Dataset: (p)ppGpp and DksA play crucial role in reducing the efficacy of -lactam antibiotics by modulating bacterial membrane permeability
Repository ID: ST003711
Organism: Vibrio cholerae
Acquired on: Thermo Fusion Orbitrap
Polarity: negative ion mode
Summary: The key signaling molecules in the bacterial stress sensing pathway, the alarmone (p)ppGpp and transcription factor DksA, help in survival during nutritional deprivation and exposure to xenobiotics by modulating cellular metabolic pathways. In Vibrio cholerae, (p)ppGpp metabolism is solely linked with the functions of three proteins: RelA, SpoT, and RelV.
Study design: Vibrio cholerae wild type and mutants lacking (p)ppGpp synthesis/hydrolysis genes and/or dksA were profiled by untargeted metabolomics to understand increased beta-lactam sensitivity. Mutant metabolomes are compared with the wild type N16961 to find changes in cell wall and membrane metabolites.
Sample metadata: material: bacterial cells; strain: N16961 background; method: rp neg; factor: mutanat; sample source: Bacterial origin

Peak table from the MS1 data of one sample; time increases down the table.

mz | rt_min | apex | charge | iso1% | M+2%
250.9949 | 6.07 | 4.6e3 | - | - | -
572.8520 | 6.07 | 4.1e3 | - | - | -
169.8336 | 6.07 | 4.0e3 | - | - | -
122.8940 | 6.07 | 3.8e3 | - | - | -
270.9710 | 6.07 | 3.5e3 | - | - | -
584.1739 | 6.07 | 2.9e3 | - | - | -
130.9440 | 6.10 | 3.6e4 | - | - | -
184.9503 | 6.10 | 4.0e3 | - | - | -
206.9887 | 6.10 | 3.9e3 | - | - | -
181.9472 | 6.10 | 3.5e3 | - | - | -
254.9899 | 6.10 | 3.4e3 | - | - | -
152.9784 | 6.13 | 1.9e4 | - | - | -
209.0667 | 6.13 | 6.8e3 | - | - | -
114.9896 | 6.13 | 6.1e3 | - | - | -
267.0099 | 6.13 | 4.4e3 | - | - | -
177.0404 | 6.13 | 4.0e3 | - | - | -
170.8332 | 6.16 | 2.8e4 | - | - | -
214.0333 | 6.16 | 2.0e4 | - | - | -
149.0243 | 6.16 | 5.5e3 | - | - | -
298.8876 | 6.16 | 4.7e3 | - | - | -
199.8050 | 6.16 | 3.8e3 | - | - | -
219.9516 | 6.19 | 6.0e3 | - | - | -
562.0417 | 6.19 | 4.5e3 | - | - | -
146.9440 | 6.19 | 3.4e3 | - | - | -
233.0049 | 6.19 | 3.4e3 | - | - | -
195.8109 | 6.19 | 3.3e3 | - | - | -
606.6550 | 6.19 | 3.1e3 | - | - | -
130.9440 | 6.22 | 3.6e4 | - | - | -
128.9594 | 6.22 | 2.8e4 | - | - | -
169.9917 | 6.22 | 1.7e4 | - | - | -
264.9346 | 6.22 | 8.2e3 | - | - | -
115.0147 | 6.22 | 4.2e3 | - | - | -
275.9188 | 6.22 | 4.1e3 | - | - | -
142.9960 | 6.22 | 3.9e3 | - | - | -
216.8803 | 6.22 | 3.1e3 | - | - | -
159.8785 | 6.22 | 3.0e3 | - | - | -
150.9467 | 6.22 | 2.8e3 | - | - | -
104.0352 | 6.22 | 2.5e3 | - | - | -
91.0142 | 6.25 | 1.7e4 | - | - | -
209.9191 | 6.25 | 8.6e3 | - | - | -
318.1097 | 6.25 | 7.9e3 | - | - | -
256.8221 | 6.25 | 5.0e3 | - | - | -
361.8723 | 6.25 | 4.0e3 | - | - | -
365.8493 | 6.25 | 3.9e3 | - | - | -
476.8745 | 6.25 | 3.7e3 | - | - | -
245.8946 | 6.25 | 3.2e3 | - | - | -
272.9122 | 6.25 | 3.1e3 | - | - | -
220.8452 | 6.25 | 2.9e3 | - | - | -
112.0038 | 6.25 | 2.8e3 | - | - | -
221.0043 | 6.25 | 2.8e3 | - | - | -
177.9569 | 6.28 | 1.3e4 | - | - | -
225.9267 | 6.28 | 9.0e3 | - | - | -
201.0768 | 6.28 | 4.8e3 | - | - | -
224.9089 | 6.28 | 4.1e3 | - | - | -
248.8873 | 6.28 | 4.0e3 | - | - | -
150.9987 | 6.28 | 3.6e3 | - | - | -
217.8502 | 6.28 | 3.4e3 | - | - | -
548.8735 | 6.28 | 3.3e3 | - | - | -
88.0120 | 6.28 | 3.2e3 | - | - | -
277.0117 | 6.28 | 3.1e3 | - | - | -
179.0349 | 6.31 | 5.6e3 | - | - | -
171.1026 | 6.31 | 5.0e3 | - | - | -
73.0293 | 6.31 | 4.4e3 | - | - | -
172.0979 | 6.31 | 4.2e3 | - | - | -
203.8863 | 6.31 | 3.7e3 | - | - | -
169.0505 | 6.31 | 3.5e3 | - | - | -
91.0548 | 6.31 | 3.4e3 | - | - | -
609.1521 | 6.31 | 3.3e3 | - | - | -
160.8437 | 6.31 | 3.0e3 | - | - | -
112.9708 | 6.31 | 2.5e3 | - | - | -
427.2202 | 6.34 | 1.5e4 | - | - | -
243.1715 | 6.34 | 1.5e4 | - | - | -
480.8865 | 6.34 | 4.5e3 | - | - | -
227.9668 | 6.34 | 4.4e3 | - | - | -
307.8960 | 6.34 | 3.8e3 | - | - | -
439.8885 | 6.37 | 7.6e3 | - | - | -
238.9371 | 6.37 | 6.6e3 | - | - | -
201.8893 | 6.37 | 5.7e3 | - | - | -
385.8737 | 6.37 | 3.5e3 | - | - | -
403.8786 | 6.37 | 3.1e3 | - | - | -
136.8629 | 6.40 | 6.9e3 | - | - | -
598.8541 | 6.40 | 3.4e3 | - | - | -
114.9895 | 6.43 | 7.4e3 | - | - | -
320.9039 | 6.43 | 4.4e3 | - | - | -
485.8874 | 6.43 | 3.7e3 | - | - | -
211.9181 | 6.46 | 8.4e3 | - | - | -
383.0524 | 6.46 | 6.3e3 | - | - | -
230.9000 | 6.46 | 4.3e3 | - | - | -
144.9432 | 6.46 | 4.1e3 | - | - | -
528.8434 | 6.46 | 3.9e3 | - | - | -
279.8667 | 6.46 | 3.9e3 | - | - | -
617.2254 | 6.46 | 3.4e3 | - | - | -
475.8374 | 6.46 | 3.2e3 | - | - | -
622.8784 | 6.46 | 3.0e3 | - | - | -
663.3039 | 6.49 | 1.4e4 | - | - | -
463.5290 | 6.49 | 1.3e4 | - | - | -
416.0367 | 6.49 | 1.2e4 | - | - | -
141.8680 | 6.49 | 5.5e3 | - | - | -
330.8993 | 6.49 | 3.2e3 | - | - | -
121.0293 | 6.52 | 2.9e4 | - | - | -
172.8301 | 6.52 | 1.5e4 | - | - | -
854.0599 | 6.52 | 1.2e4 | - | - | -
91.2350 | 6.52 | 7.9e3 | - | - | -
136.8629 | 6.52 | 5.9e3 | - | - | -
460.8560 | 6.52 | 5.0e3 | - | - | -
233.8612 | 6.52 | 4.6e3 | - | - | -
306.9243 | 6.52 | 4.4e3 | - | - | -
317.9516 | 6.52 | 3.7e3 | - | - | -
142.9925 | 6.52 | 2.9e3 | - | - | -
101.0242 | 6.55 | 3.1e4 | - | - | -
121.9439 | 6.55 | 2.7e4 | - | - | -
90.9944 | 6.55 | 7.9e3 | - | - | -
182.8966 | 6.55 | 5.2e3 | - | - | -
430.5133 | 6.55 | 4.8e3 | - | - | -
181.0717 | 6.55 | 3.8e3 | - | - | -
174.8289 | 6.58 | 6.2e3 | - | - | -
456.8616 | 6.58 | 3.4e3 | - | - | -
111.0086 | 6.58 | 3.2e3 | - | - | -
127.0011 | 6.58 | 3.1e3 | - | - | -
271.8349 | 6.58 | 3.0e3 | - | - | -
523.0849 | 6.60 | 3.4e4 | - | - | -
117.0192 | 6.60 | 2.8e4 | - | - | -
114.9897 | 6.60 | 8.6e3 | - | - | -
231.0276 | 6.60 | 6.2e3 | - | - | -
158.8466 | 6.60 | 3.0e3 | - | - | -
332.1618 | 6.63 | 1.4e4 | - | - | -
91.0552 | 6.63 | 1.0e4 | - | - | -
232.9351 | 6.63 | 4.4e3 | - | - | -
233.0043 | 6.63 | 4.0e3 | - | - | -
281.9248 | 6.63 | 3.4e3 | - | - | -
187.8736 | 6.63 | 2.9e3 | - | - | -
168.8362 | 6.66 | 1.8e4 | - | - | -
667.8587 | 6.66 | 5.4e3 | - | - | -
416.8470 | 6.66 | 4.8e3 | - | - | -
88.9879 | 6.66 | 4.3e3 | - | - | -
444.8911 | 6.66 | 3.5e3 | - | - | -
269.8452 | 6.66 | 3.1e3 | - | - | -
320.9817 | 6.66 | 2.8e3 | - | - | -
330.2036 | 6.69 | 1.5e4 | - | - | -
439.0856 | 6.69 | 6.0e3 | - | - | -
289.9344 | 6.69 | 3.8e3 | - | - | -
91.0136 | 6.72 | 1.4e4 | - | - | -
302.9911 | 6.72 | 4.8e3 | - | - | -
159.0662 | 6.75 | 2.8e4 | - | - | -
311.1590 | 6.75 | 1.6e4 | - | - | -
280.9385 | 6.75 | 6.9e3 | - | - | -
114.0195 | 6.75 | 5.0e3 | - | - | -
193.9519 | 6.75 | 3.9e3 | - | - | -
403.8786 | 6.75 | 3.8e3 | - | - | -
361.8723 | 6.75 | 3.8e3 | - | - | -
230.9000 | 6.75 | 3.3e3 | - | - | -
141.0556 | 6.78 | 2.7e4 | - | - | -
76.9878 | 6.78 | 4.0e3 | - | - | -
547.8567 | 6.78 | 4.0e3 | - | - | -
385.8737 | 6.78 | 4.0e3 | - | - | -
198.9227 | 6.78 | 3.9e3 | - | - | -
158.0457 | 6.78 | 3.2e3 | - | - | -
147.9628 | 6.81 | 1.5e4 | - | - | -
178.9489 | 6.81 | 9.2e3 | - | - | -
525.8666 | 6.81 | 3.4e3 | - | - | -
396.9212 | 6.81 | 3.0e3 | - | - | -
387.8765 | 6.81 | 2.8e3 | - | - | -
572.5701 | 6.84 | 2.9e4 | - | - | -
751.5734 | 6.84 | 9.8e3 | 2 | 78 | -
438.8741 | 6.84 | 4.9e3 | - | - | -
203.9367 | 6.84 | 4.7e3 | - | - | -
433.8369 | 6.84 | 3.7e3 | - | - | -
136.8630 | 6.87 | 7.0e3 | - | - | -
330.8994 | 6.87 | 3.4e3 | - | - | -
299.9311 | 6.87 | 3.4e3 | - | - | -
250.1450 | 6.87 | 2.9e3 | - | - | -
195.8552 | 6.90 | 6.6e3 | - | - | -
176.9603 | 6.90 | 4.8e3 | - | - | -
507.8759 | 6.90 | 4.4e3 | - | - | -
91.0143 | 6.93 | 1.8e4 | - | - | -
326.2087 | 6.93 | 9.5e3 | - | - | -
146.9828 | 6.93 | 5.3e3 | - | - | -
147.0297 | 6.93 | 4.9e3 | - | - | -
349.0130 | 6.93 | 3.4e3 | - | - | -
236.9993 | 6.93 | 3.3e3 | - | - | -
344.1829 | 6.96 | 1.6e4 | - | - | -
306.9242 | 6.96 | 2.8e3 | - | - | -
401.8525 | 6.96 | 2.5e3 | - | - | -
154.0145 | 6.99 | 1.7e4 | - | - | -
249.9051 | 6.99 | 6.1e3 | - | - | -
143.1076 | 6.99 | 3.6e3 | - | - | -
199.8494 | 6.99 | 2.4e3 | - | - | -
358.1808 | 7.02 | 1.8e4 | - | - | -
231.9436 | 7.02 | 1.7e4 | - | - | -
367.9186 | 7.02 | 5.8e3 | - | - | -
349.9123 | 7.02 | 5.7e3 | - | - | -
155.0348 | 7.02 | 3.4e3 | - | - | -
598.8544 | 7.02 | 3.2e3 | - | - | -
155.0713 | 7.05 | 1.7e4 | - | - | -
90.9925 | 7.05 | 1.7e4 | - | - | -
153.0556 | 7.05 | 8.8e3 | - | - | -
199.0604 | 7.05 | 6.2e3 | - | - | -
460.8559 | 7.05 | 5.5e3 | - | - | -
100.0038 | 7.05 | 3.9e3 | - | - | -
209.8338 | 7.05 | 3.8e3 | - | - | -
